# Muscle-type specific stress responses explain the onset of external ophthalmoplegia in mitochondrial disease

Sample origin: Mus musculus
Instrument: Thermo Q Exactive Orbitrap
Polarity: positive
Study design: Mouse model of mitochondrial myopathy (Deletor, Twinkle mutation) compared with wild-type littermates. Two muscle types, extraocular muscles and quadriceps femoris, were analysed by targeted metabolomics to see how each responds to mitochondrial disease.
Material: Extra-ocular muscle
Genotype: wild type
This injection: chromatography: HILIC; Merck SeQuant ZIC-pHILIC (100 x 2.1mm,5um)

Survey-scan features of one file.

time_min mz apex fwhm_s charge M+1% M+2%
10.38 260.172 2.0e5 9 - - -
10.38 149.023 1.9e5 13 - - -
10.38 175.071 1.7e5 6 - - -
10.38 84.044 1.7e5 13 - - -
10.38 95.060 1.6e5 7 - - -
10.38 119.082 1.5e5 35 - - -
10.38 98.060 1.3e5 11 - - -
10.38 345.188 9.2e4 6 - - -
10.40 170.058 6.0e5 8 - - -
10.40 246.022 4.0e5 12 - - -
10.40 129.066 1.4e5 9 - - -
10.40 204.996 1.3e5 5 - - -
10.40 212.106 1.3e5 8 - - -
10.40 60.058 1.1e5 8 - - -
10.42 495.109 8.8e5 9 - - -
10.42 148.004 5.7e5 17 - - -
10.42 230.044 2.8e5 13 - - -
10.42 330.009 2.1e5 9 - - -
10.42 332.146 1.7e5 6 - - -
10.42 370.095 1.5e5 8 - - -
10.42 196.170 1.3e5 34 - - -
10.42 497.106 1.2e5 9 - - -
10.42 172.097 1.1e5 32 - - -
10.44 559.158 1.8e6 8 1 21 -
10.44 206.048 9.3e5 8 - - -
10.44 401.214 2.8e5 13 - - -
10.44 121.063 2.1e5 13 - - -
10.46 620.124 3.7e5 10 - - -
10.46 98.983 2.3e5 3 - - -
10.46 338.253 2.3e5 5 - - -
10.46 229.085 2.1e5 8 - - -
10.47 144.982 1.2e6 42 - - -
10.47 69.563 2.7e5 6 - - -
10.49 104.107 1.3e6 5 - - -
10.49 312.053 4.9e5 17 - - -
10.49 126.035 3.7e5 3 - - -
10.49 171.096 3.1e5 26 - - -
10.49 163.978 3.1e5 12 - - -
10.51 473.085 1.1e6 9 - - -
10.51 168.052 9.1e5 17 - - -
10.51 125.984 8.5e5 16 - - -
10.51 251.050 8.4e5 7 - - -
10.51 129.021 7.2e5 16 - - -
10.51 169.044 7.2e5 16 - - -
10.51 126.014 6.2e5 6 - - -
10.51 98.984 5.8e5 5 - - -
10.51 247.140 4.0e5 10 - - -
10.51 110.007 3.3e5 8 - - -
10.53 253.041 1.4e6 15 - - -
10.53 145.044 1.1e6 16 - - -
10.53 86.096 6.7e5 7 - - -
10.53 605.173 6.2e5 8 - - -
10.53 136.022 5.9e5 49 - - -
10.55 126.016 1.9e6 10 - - -
10.55 284.106 1.4e6 12 - - -
10.55 295.026 1.2e6 16 - - -
10.55 598.099 1.2e6 12 - - -
10.55 64.526 1.2e6 7 - - -
10.55 562.082 1.0e6 15 - - -
10.55 697.600 5.6e5 8 2 127 -
10.55 635.094 5.6e5 10 - - -
10.55 59.073 3.8e5 10 - - -
10.55 97.028 2.7e5 8 - - -
10.57 104.107 1.5e6 8 - - -
10.57 55.673 8.9e5 13 - - -
10.57 98.984 7.3e5 6 - - -
10.57 71.073 6.3e5 9 - - -
10.57 723.113 6.1e5 15 - - -
10.57 383.124 5.4e5 8 - - -
10.57 69.563 5.3e5 7 - - -
10.57 688.587 3.9e5 9 - - -
10.57 60.081 3.3e5 8 - - -
10.59 697.101 1.5e6 10 1 47 -
10.59 437.067 1.0e6 14 - - -
10.59 252.035 9.7e5 15 - - -
10.59 508.139 8.8e5 10 - - -
10.59 768.621 5.9e5 7 - - -
10.59 515.213 5.5e5 7 - - -
10.59 687.096 5.0e5 5 - - -
10.59 704.122 4.6e5 10 - - -
10.59 257.671 4.2e5 10 - - -
10.61 125.000 2.0e6 12 - - -
10.61 58.065 1.2e6 13 - - -
10.61 258.088 1.1e6 10 - - -
10.61 633.153 9.5e5 9 - - -
10.61 454.094 8.1e5 14 - - -
10.61 58.064 5.9e5 12 - - -
10.61 572.087 4.9e5 10 - - -
10.61 57.565 4.2e5 14 - - -
10.63 705.614 8.9e5 12 1 67 -
10.63 333.063 7.0e5 12 - - -
10.63 262.103 6.3e5 9 - - -
10.63 81.045 5.3e5 87 - - -
10.63 504.064 4.7e5 16 - - -
10.63 255.145 3.7e5 5 - - -
10.65 126.060 9.6e5 9 - - -
10.67 127.019 2.0e6 17 - - -
10.67 187.038 6.4e5 16 - - -
10.67 80.964 5.1e5 15 - - -
10.71 632.134 1.9e6 7 - - -
10.71 590.113 1.3e6 7 - - -
10.71 558.120 9.2e5 6 - - -
10.73 433.106 1.8e6 7 - - -
10.73 57.045 1.6e6 5 - - -
10.73 343.164 6.8e5 9 - - -
10.75 132.050 1.4e6 10 - - -
10.76 564.174 1.0e6 7 - - -
10.76 638.189 1.0e6 8 - - -
10.80 57.045 1.8e6 5 - - -
10.84 644.244 1.9e6 10 - - -
10.84 528.174 8.5e5 12 - - -
10.86 656.354 1.3e6 7 - - -
10.88 132.103 1.8e6 24 - - -
10.90 540.284 1.5e6 5 - - -
10.90 135.084 1.2e6 20 - - -
10.94 186.106 1.9e6 13 - - -
10.94 191.066 9.9e5 9 - - -
10.94 87.055 9.3e5 27 - - -
10.96 101.071 9.6e5 14 - - -
10.98 129.066 1.3e6 14 - - -
10.98 115.050 1.1e6 23 - - -
10.98 148.074 7.8e5 7 - - -
11.00 171.076 9.7e5 17 - - -
11.00 69.045 6.9e5 19 - - -
11.00 102.091 5.6e5 29 - - -
11.02 57.045 1.6e6 5 - - -
11.03 273.075 1.1e6 10 - - -
11.03 664.115 9.0e5 14 - - -
11.07 315.142 1.9e6 9 - - -
11.07 343.164 1.2e6 20 - - -
11.09 319.119 8.9e5 10 - - -
11.09 132.045 8.8e5 14 - - -
11.11 158.045 1.4e6 10 - - -
11.11 384.114 6.2e5 6 - - -
11.11 58.065 4.9e5 20 - - -
11.13 56.050 4.2e5 17 - - -
11.15 132.040 1.3e6 20 - - -
11.15 97.991 4.6e5 42 - - -
11.17 406.202 1.1e6 47 - - -
11.17 123.040 5.8e5 49 - - -
11.19 271.104 2.0e6 12 - - -
11.19 132.111 7.4e5 7 - - -
11.19 228.111 6.6e5 9 - - -
11.21 181.108 1.0e6 13 - - -
11.21 198.087 1.0e6 12 - - -
11.21 198.053 8.8e5 9 - - -
11.21 249.096 5.6e5 9 - - -
11.23 132.094 8.0e5 12 - - -
11.25 74.024 6.6e5 12 - - -
11.25 100.112 3.4e5 28 - - -
11.25 84.064 2.3e5 10 - - -
11.27 116.034 9.1e5 10 - - -
11.27 132.101 8.2e5 7 - - -
11.27 57.045 5.0e5 5 - - -
11.27 97.040 4.2e5 86 - - -
11.27 164.082 3.3e5 6 - - -
11.29 136.062 5.8e5 17 - - -
11.29 62.230 4.6e5 8 - - -
11.29 100.076 4.3e5 104 - - -
11.29 166.086 2.6e5 36 - - -
11.29 315.158 2.3e5 13 - - -
11.29 91.668 1.4e5 7 - - -
11.31 88.039 2.0e6 13 - - -
11.31 190.047 1.4e6 10 - - -
11.31 275.053 7.8e5 10 - - -
11.31 245.061 5.9e5 8 - - -
11.31 116.071 5.1e5 36 - - -
11.31 327.008 4.4e5 351 - - -
11.31 128.071 4.0e5 7 - - -
11.31 276.084 2.6e5 7 - - -
11.31 371.315 2.0e5 7 - - -
11.32 278.063 1.5e6 9 - - -
11.32 345.034 1.2e6 8 - - -
11.32 140.011 1.1e6 12 - - -
11.32 136.022 5.3e5 182 - - -
11.32 184.070 5.0e5 7 - - -
11.32 69.034 4.5e5 12 - - -
11.32 264.040 3.3e5 8 - - -
11.32 113.107 3.0e5 26 - - -
11.32 112.050 2.3e5 8 - - -
11.32 218.079 2.0e5 9 - - -
11.32 360.060 1.8e5 7 - - -
11.32 582.060 1.8e5 6 - - -
11.32 336.140 1.8e5 7 - - -
11.32 298.035 1.6e5 5 - - -
11.32 188.055 1.4e5 8 - - -
11.32 105.068 1.3e5 6 - - -
11.34 60.045 1.4e6 12 - - -
11.34 81.045 4.4e5 130 - - -
11.34 202.989 4.0e5 10 - - -
11.34 58.065 3.7e5 6 - - -
11.34 364.064 1.8e5 7 - - -
11.34 250.999 1.7e5 9 - - -
11.36 195.003 1.2e6 15 - - -
11.36 378.071 4.2e5 10 - - -
11.36 187.012 3.0e5 13 - - -
11.36 336.068 2.5e5 7 - - -
11.38 60.081 1.8e6 21 - - -
11.38 608.088 1.6e6 13 1 22 -
11.38 205.082 1.4e6 10 - - -
